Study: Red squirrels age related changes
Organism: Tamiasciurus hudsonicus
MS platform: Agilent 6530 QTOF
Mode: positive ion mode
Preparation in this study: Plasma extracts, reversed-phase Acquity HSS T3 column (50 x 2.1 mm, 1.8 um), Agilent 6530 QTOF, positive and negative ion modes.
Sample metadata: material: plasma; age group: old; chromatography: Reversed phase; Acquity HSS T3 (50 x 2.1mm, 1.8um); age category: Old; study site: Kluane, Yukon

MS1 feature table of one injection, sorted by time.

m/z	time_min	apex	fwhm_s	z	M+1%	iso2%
195.602	20.77	5.5e3	6	2	26	-
356.279	20.77	4.2e3	8	-	-	-
332.234	20.78	5.5e3	5	-	-	-
305.245	20.78	5.1e3	7	-	-	-
275.186	20.79	4.4e3	3	-	-	-
360.230	20.80	6.3e3	4	-	-	-
538.350	20.80	1.0e4	10	-	-	-
279.165	20.81	2.6e4	4	1	19	-
381.262	20.81	2.2e4	10	1	24	-
397.225	20.81	4.4e3	6	1	34	-
357.207	20.82	1.9e4	4	1	22	-
536.335	20.82	1.7e4	9	-	-	-
299.202	20.82	1.6e4	5	1	24	-
335.222	20.82	1.3e4	9	-	-	-
651.389	20.83	8.0e3	4	1	42	17
273.193	20.83	4.6e3	3	-	-	-
305.176	20.84	1.3e4	5	1	20	-
709.466	20.84	5.3e3	5	1	40	-
707.450	20.84	4.2e3	5	1	52	-
338.241	20.84	4.1e3	7	-	-	-
435.210	20.85	6.6e3	5	1	31	-
206.612	20.85	5.7e3	5	2	34	-
289.158	20.86	2.1e4	4	1	16	-
267.174	20.86	1.4e4	4	-	-	-
446.347	20.86	6.5e3	5	-	-	-
336.246	20.86	5.9e3	6	-	-	-
685.373	20.87	8.1e3	4	1	54	-
271.241	20.88	9.1e3	5	1	26	-
289.249	20.88	7.2e3	4	1	22	-
281.247	20.89	1.3e4	4	1	21	-
313.145	20.89	1.3e4	4	1	23	-
91.055	20.89	4.0e3	4	-	-	-
447.195	20.90	5.5e3	5	-	-	-
380.264	20.90	4.1e3	5	-	-	-
351.247	20.91	4.3e3	10	-	-	-
337.236	20.92	2.0e4	12	-	-	-
325.216	20.92	1.9e4	5	1	23	-
338.249	20.92	4.9e3	4	-	-	-
343.227	20.94	8.8e3	6	1	24	-
277.214	20.94	4.3e3	5	1	24	-
269.215	20.95	7.5e3	16	1	23	-
291.217	20.95	4.9e3	5	-	-	-
345.238	20.95	7.3e3	4	-	-	-
387.217	20.96	2.3e4	6	1	25	-
205.087	20.96	1.9e4	5	1	13	-
321.237	20.96	4.4e3	5	1	23	-
149.023	20.97	1.6e4	5	1	12	-
579.294	20.97	9.1e3	4	1	37	12
538.350	20.97	7.2e3	6	1	34	-
413.223	20.97	6.4e3	10	-	-	-
275.201	20.97	5.6e3	7	-	-	-
191.179	20.97	5.4e3	5	1	16	-
447.310	20.98	1.1e4	5	1	30	-
469.294	20.98	5.5e3	5	1	35	-
330.336	20.99	4.9e3	4	1	27	-
351.252	21.00	1.1e4	13	1	33	-
333.235	21.01	8.0e3	3	1	26	-
265.182	21.02	4.0e3	5	-	-	-
218.103	21.03	6.4e3	5	2	33	-
651.370	21.03	4.6e3	3	1	50	-
297.242	21.04	6.4e3	21	1	25	-
197.592	21.04	6.2e3	5	-	-	-
645.450	21.06	4.7e3	3	1	52	-
319.231	21.07	2.1e4	4	1	23	-
475.377	21.07	9.3e3	4	1	32	8
577.343	21.07	5.4e3	4	1	40	19
536.335	21.08	7.8e3	5	1	41	-
837.622	21.08	6.5e3	3	1	47	-
667.488	21.08	5.2e3	3	1	42	-
558.319	21.09	1.1e4	4	1	37	-
385.225	21.09	7.2e3	5	-	-	-
197.189	21.10	4.7e3	4	1	23	-
531.362	21.10	4.0e3	5	-	-	-
379.237	21.10	3.9e3	4	-	-	-
340.283	21.10	3.8e3	4	-	-	-
403.246	21.11	1.5e4	4	1	23	-
378.242	21.11	1.1e4	5	-	-	-
302.303	21.12	8.1e3	4	1	21	-
339.197	21.13	1.0e4	4	1	21	-
369.264	21.13	6.1e3	6	-	-	-
387.219	21.14	7.2e3	3	-	-	-
295.170	21.14	6.0e3	3	-	-	-
353.265	21.15	8.9e3	3	-	-	-
405.255	21.15	5.0e3	9	-	-	-
318.219	21.15	4.7e3	9	-	-	-
313.218	21.15	1.4e4	4	1	25	-
419.245	21.15	5.6e3	11	-	-	-
338.240	21.16	5.9e3	10	-	-	-
311.216	21.17	7.8e3	3	-	-	-
486.232	21.17	4.8e3	3	-	-	-
401.234	21.18	2.0e4	4	1	29	-
279.229	21.18	1.2e4	3	-	-	-
486.236	21.18	5.3e3	3	-	-	-
425.233	21.19	7.5e3	5	-	-	-
269.222	21.19	3.9e3	6	-	-	-
507.373	21.20	7.4e3	4	1	30	-
558.321	21.20	7.1e3	5	-	-	-
448.342	21.20	6.1e3	4	-	-	-
475.306	21.20	4.8e3	6	1	40	-
363.245	21.20	4.8e3	13	-	-	-
580.306	21.20	3.9e3	4	-	-	-
445.258	21.21	2.0e4	5	1	27	-
371.222	21.21	4.9e3	20	-	-	-
266.146	21.21	4.0e3	4	-	-	-
341.211	21.22	2.2e4	5	-	-	-
387.224	21.22	8.4e3	5	-	-	-
173.132	21.22	8.4e3	5	1	16	-
399.177	21.22	6.0e3	4	-	-	-
342.220	21.22	5.0e3	6	-	-	-
455.204	21.22	4.3e3	5	-	-	-
321.216	21.22	4.1e3	3	-	-	-
253.216	21.23	1.8e4	6	1	21	38
325.219	21.23	9.8e3	4	1	21	-
311.223	21.23	4.7e3	3	-	-	-
299.203	21.23	4.7e3	4	-	-	-
345.214	21.24	1.0e4	2	-	-	-
361.237	21.24	8.4e3	17	1	28	-
353.261	21.25	4.7e3	4	-	-	-
421.256	21.25	7.6e3	4	-	-	-
193.159	21.26	2.2e4	4	1	17	-
378.256	21.26	4.9e3	4	-	-	-
427.250	21.26	4.4e3	5	-	-	-
425.238	21.26	3.8e3	4	-	-	-
265.180	21.27	1.8e4	5	1	18	-
369.264	21.27	6.5e3	2	-	-	-
175.148	21.27	5.4e3	4	-	-	-
562.349	21.28	7.1e3	7	1	34	-
183.174	21.28	6.6e3	4	-	-	-
380.279	21.28	5.9e3	5	-	-	-
243.196	21.28	5.7e3	4	-	-	-
265.178	21.29	2.0e4	5	1	17	-
318.218	21.29	1.9e4	5	-	-	-
691.420	21.29	1.3e4	3	1	45	28
540.366	21.29	8.1e3	5	1	36	-
178.112	21.29	5.7e3	4	2	20	-
291.198	21.29	4.8e3	6	1	18	-
176.601	21.29	3.9e3	4	-	-	-
707.444	21.29	3.8e3	4	1	62	-
299.257	21.30	1.9e4	4	1	25	-
355.220	21.30	1.0e4	5	-	-	-
198.620	21.30	8.6e3	4	-	-	-
443.249	21.30	4.1e3	5	-	-	-
287.237	21.30	1.3e4	6	1	21	-
681.463	21.30	1.3e4	3	1	42	-
269.213	21.30	1.1e4	4	1	20	-
283.231	21.30	5.6e3	4	1	22	-
371.218	21.30	4.7e3	4	-	-	-
411.308	21.31	1.6e4	3	1	28	-
459.273	21.31	8.5e3	5	1	34	-
271.234	21.31	8.5e3	4	-	-	-
389.322	21.31	5.2e3	4	-	-	-
191.178	21.31	4.9e3	4	-	-	-
289.251	21.32	1.8e4	4	1	21	-
402.357	21.33	6.5e3	4	-	-	-
389.232	21.33	4.9e3	4	-	-	-
617.455	21.34	3.9e3	3	-	-	-
371.325	21.35	1.2e4	3	-	-	-
344.280	21.35	4.1e3	5	-	-	-
353.246	21.36	5.2e3	3	-	-	-
372.345	21.37	1.3e4	4	-	-	-
687.375	21.37	5.2e3	4	1	54	-
427.282	21.38	6.1e3	4	-	-	-
657.400	21.38	4.0e3	3	1	51	23
333.224	21.39	4.8e3	10	1	26	-
429.264	21.40	7.0e3	4	1	34	-
289.184	21.40	4.1e3	3	-	-	-
468.309	21.41	7.0e3	4	1	42	-
299.206	21.41	3.8e3	8	-	-	-
339.200	21.42	1.6e4	3	-	-	-
305.236	21.42	7.8e3	5	-	-	-
345.241	21.42	5.2e3	3	-	-	-
492.309	21.42	4.2e3	5	1	43	28
365.236	21.42	4.0e3	16	-	-	-
538.351	21.43	1.3e4	5	1	33	-
374.240	21.44	7.8e3	9	-	-	-
395.277	21.45	8.3e3	5	1	27	-
331.227	21.45	7.1e3	5	1	31	-
560.336	21.46	9.1e3	6	1	45	-
359.228	21.46	7.6e3	6	-	-	-
321.237	21.46	7.2e3	7	1	21	-
271.226	21.46	6.1e3	5	-	-	-
335.219	21.46	2.0e4	9	-	-	-
379.247	21.47	1.2e4	5	-	-	-
247.226	21.47	7.7e3	4	-	-	-
336.228	21.47	4.4e3	8	-	-	-
237.220	21.47	3.9e3	9	-	-	-
405.263	21.48	1.3e4	5	-	-	-
313.233	21.48	4.1e3	4	-	-	-
393.261	21.51	1.8e4	15	-	-	-
116.986	21.51	5.9e3	156	-	-	-
557.381	21.51	5.5e3	4	-	-	-
225.184	21.51	5.2e3	3	-	-	-
371.229	21.52	8.0e3	7	-	-	-
395.266	21.52	5.4e3	3	1	28	-
273.222	21.53	3.8e3	10	-	-	-
315.207	21.53	3.8e3	3	-	-	-
255.231	21.54	1.7e4	8	1	19	-
475.306	21.54	5.3e3	11	1	36	34
179.142	21.54	4.0e3	5	-	-	-
561.377	21.55	8.5e3	6	-	-	-
777.406	21.56	1.6e4	6	1	43	16
182.096	21.56	1.0e4	5	2	22	-
398.361	21.56	9.0e3	4	-	-	-
253.213	21.56	9.2e3	4	1	18	-
862.544	21.56	8.2e3	10	-	-	-
189.591	21.56	7.3e3	3	2	29	-
689.433	21.56	5.6e3	6	1	59	-
316.226	21.56	5.0e3	2	-	-	-
394.263	21.56	4.9e3	9	-	-	-
864.556	21.56	3.9e3	9	-	-	-
207.174	21.57	2.3e4	4	1	16	-
309.242	21.57	1.2e4	8	1	28	-
344.279	21.57	1.0e4	8	-	-	-
227.167	21.57	7.9e3	6	-	-	-
291.237	21.57	7.2e3	4	-	-	-
241.183	21.57	6.1e3	4	-	-	-
187.133	21.57	6.0e3	5	-	-	-
617.433	21.57	3.9e3	3	-	-	-
313.235	21.58	1.9e4	3	1	19	-
370.295	21.58	4.9e3	5	-	-	-
635.424	21.59	9.1e3	6	1	37	-
863.546	21.59	4.1e3	12	-	-	-
202.609	21.59	3.8e3	4	-	-	-
611.428	21.61	2.6e4	4	1	39	14
361.237	21.61	1.3e4	4	1	25	-
375.249	21.61	8.7e3	26	-	-	-
187.604	21.61	8.4e3	5	-	-	-
331.228	21.61	8.0e3	5	-	-	-
395.274	21.61	7.2e3	6	1	32	-
363.249	21.61	9.7e3	8	-	-	-
289.252	21.61	9.3e3	3	-	-	-
315.198	21.61	9.1e3	5	-	-	-
371.226	21.61	6.1e3	4	-	-	-
667.450	21.61	4.0e3	7	-	-	-
405.262	21.62	1.1e4	7	1	28	-
351.250	21.62	1.0e4	7	-	-	-
447.274	21.62	7.0e3	6	-	-	-
487.339	21.62	4.6e3	4	-	-	-
429.264	21.62	4.4e3	5	1	41	-
513.351	21.62	3.8e3	4	1	46	-
527.334	21.64	6.1e3	5	1	36	-
456.289	21.64	4.2e3	3	-	-	-
490.292	21.65	2.1e4	4	1	30	-
253.632	21.65	6.0e3	4	2	30	-
140.994	21.65	4.9e3	47	-	-	-
359.235	21.65	4.9e3	5	1	33	-
304.239	21.66	1.2e4	3	-	-	-
357.261	21.66	1.1e4	4	-	-	-
269.226	21.66	7.4e3	5	1	23	-
273.221	21.66	4.3e3	8	-	-	-
440.315	21.66	4.3e3	4	-	-	-
693.464	21.67	6.9e3	3	1	52	-
289.251	21.68	1.1e4	3	1	21	-
637.440	21.68	5.7e3	6	1	48	-
394.265	21.68	4.4e3	5	-	-	-
723.481	21.69	1.5e4	3	1	51	-
542.325	21.69	9.5e3	4	1	43	-
641.469	21.69	6.6e3	3	-	-	-
697.496	21.69	5.5e3	2	-	-	-
273.224	21.69	5.0e3	4	-	-	-
611.429	21.70	2.4e4	3	1	42	-
285.222	21.70	2.3e4	5	1	22	-
675.461	21.70	1.6e4	3	1	46	22
619.433	21.70	8.4e3	3	1	42	-
691.450	21.70	8.2e3	4	1	47	-
187.604	21.70	7.7e3	3	2	25	-
627.432	21.70	5.8e3	2	-	-	-
689.434	21.70	4.9e3	3	-	-	-
633.409	21.70	3.8e3	3	1	43	-
455.281	21.71	2.0e4	6	1	31	-
635.427	21.71	9.7e3	4	1	47	-
329.246	21.71	7.4e3	6	-	-	-
621.442	21.71	5.0e3	3	-	-	-
643.442	21.71	4.7e3	4	1	49	-
282.278	21.71	4.5e3	3	-	-	-
336.234	21.71	1.9e4	3	-	-	-
309.237	21.71	5.6e3	4	-	-	-
330.258	21.71	4.2e3	4	-	-	-
580.279	21.71	4.1e3	3	-	-	-
379.248	21.72	1.8e4	4	1	32	-
313.237	21.72	7.9e3	4	-	-	-
401.286	21.72	7.1e3	3	-	-	-
278.639	21.72	6.7e3	4	-	-	-
253.215	21.72	5.5e3	9	-	-	-
266.640	21.73	8.4e3	4	2	30	-
232.170	21.74	1.6e4	3	1	20	-
489.320	21.74	6.2e3	5	-	-	-
427.252	21.74	6.1e3	2	-	-	-
389.301	21.76	9.7e3	3	1	34	-
476.284	21.76	8.4e3	3	-	-	-
385.241	21.76	7.5e3	2	1	31	-
239.162	21.76	4.4e3	4	-	-	-
371.286	21.76	1.1e4	5	-	-	-
99.969	21.76	5.8e3	42	-	-	-
267.218	21.76	5.6e3	4	-	-	-
371.220	21.77	1.6e4	5	-	-	-
351.250	21.77	1.0e4	5	1	30	-
431.280	21.77	9.8e3	7	1	34	47
403.247	21.77	8.0e3	6	1	27	-
145.955	21.77	7.3e3	43	-	-	-
445.306	21.77	6.1e3	2	-	-	-
453.322	21.77	4.1e3	5	-	-	-
304.238	21.78	1.9e4	6	-	-	-
143.960	21.78	1.7e4	65	-	-	-
457.296	21.78	8.9e3	8	1	30	-
282.277	21.78	4.9e3	2	-	-	-
111.117	21.79	1.7e4	4	-	-	-
283.233	21.79	6.0e3	5	-	-	-
391.263	21.79	4.4e3	8	-	-	-
168.099	21.79	4.0e3	4	-	-	-
287.231	21.80	1.6e4	3	1	23	-
184.986	21.80	1.4e4	66	1	10	42
427.279	21.80	5.2e3	2	-	-	-
359.251	21.81	1.2e4	5	-	-	-
315.231	21.81	1.0e4	4	-	-	-
257.225	21.81	4.9e3	4	-	-	-
337.214	21.81	1.3e4	4	-	-	-
357.276	21.81	1.2e4	2	-	-	-
275.236	21.81	1.0e4	3	-	-	-
415.283	21.81	9.1e3	3	1	35	-
489.322	21.81	6.7e3	9	-	-	-
191.178	21.81	6.0e3	5	-	-	-
417.269	21.81	4.5e3	10	-	-	-
327.231	21.82	9.6e3	5	-	-	-
263.236	21.82	7.2e3	5	-	-	-
281.247	21.83	2.4e4	7	-	-	-
402.240	21.83	6.9e3	4	-	-	-
661.438	21.83	6.3e3	4	-	-	-
430.387	21.83	4.8e3	3	-	-	-
394.322	21.83	4.3e3	3	-	-	-
509.324	21.83	3.9e3	5	-	-	-
387.248	21.84	9.0e3	4	-	-	-
239.134	21.84	6.4e3	3	-	-	-
333.235	21.84	5.6e3	7	-	-	-
506.324	21.84	5.3e3	4	-	-	-
299.250	21.84	3.9e3	4	-	-	-
443.272	21.84	3.8e3	5	-	-	-
360.241	21.85	1.9e4	4	-	-	-
280.158	21.85	1.4e4	3	-	-	-
339.160	21.85	1.3e4	3	1	25	-
339.247	21.85	6.4e3	3	1	29	-
280.230	21.85	5.9e3	3	-	-	-
298.133	21.85	4.6e3	3	-	-	-
285.139	21.85	4.0e3	3	-	-	-
379.244	21.86	1.2e4	3	-	-	-
400.378	21.86	1.1e4	4	-	-	-
513.351	21.86	9.1e3	5	1	32	-
512.333	21.86	4.2e3	4	-	-	-
370.293	21.86	4.0e3	4	-	-	-
537.798	21.87	6.4e3	3	-	-	-
287.625	21.87	5.1e3	3	-	-	-
690.415	21.87	4.6e3	3	-	-	-
426.754	21.87	4.6e3	3	-	-	-
482.325	21.88	2.2e4	3	1	32	8
504.309	21.88	8.4e3	3	1	45	-
427.763	21.88	6.3e3	3	2	51	-
880.507	21.88	4.9e3	8	1	59	-
437.749	21.88	4.0e3	3	-	-	-
637.443	21.89	1.8e4	2	1	45	-
336.253	21.89	1.4e4	2	-	-	-
659.427	21.89	1.1e4	2	-	-	-
183.138	21.89	9.9e3	2	-	-	-
639.455	21.89	9.6e3	2	-	-	-
220.118	21.89	5.8e3	3	-	-	-
987.634	21.91	2.1e4	3	1	55	21
916.501	21.91	1.1e4	3	1	50	33
894.519	21.91	7.4e3	3	1	53	45
900.546	21.91	7.4e3	14	1	51	-
910.498	21.91	7.2e3	2	1	50	-
645.384	21.91	6.3e3	3	-	-	-
735.415	21.91	4.7e3	4	-	-	-
912.540	21.91	4.3e3	16	-	-	-
795.388	21.92	2.5e4	2	-	-	-
587.332	21.92	9.8e3	3	-	-	-
813.358	21.92	8.3e3	3	1	43	-
289.244	21.92	7.6e3	2	-	-	-
733.416	21.92	7.1e3	4	-	-	-
877.553	21.92	3.8e3	15	-	-	-
802.413	21.93	4.5e3	3	-	-	-
898.539	21.94	1.1e4	15	1	55	-
731.413	21.94	5.5e3	4	-	-	-
866.525	21.95	8.4e3	4	-	-	-
368.279	21.95	8.3e3	3	-	-	-
331.232	21.95	5.1e3	4	-	-	-
343.225	21.96	1.6e4	4	1	28	-
608.358	21.96	9.7e3	3	1	44	-
630.342	21.96	5.4e3	3	-	-	-
431.314	21.96	2.6e4	3	1	35	-
453.301	21.96	1.2e4	4	-	-	-
307.231	21.96	1.0e4	6	-	-	-
489.318	21.96	8.7e3	4	1	39	-
293.214	21.96	6.8e3	4	-	-	-
664.393	21.96	4.2e3	5	-	-	-
126.984	21.96	4.1e3	11	-	-	-
457.294	21.97	1.9e4	4	1	29	-
375.250	21.97	1.3e4	4	-	-	-
503.331	21.97	8.6e3	4	1	46	-
435.298	21.97	6.4e3	7	-	-	-
477.314	21.97	5.8e3	4	-	-	-
363.245	21.97	5.2e3	3	-	-	-
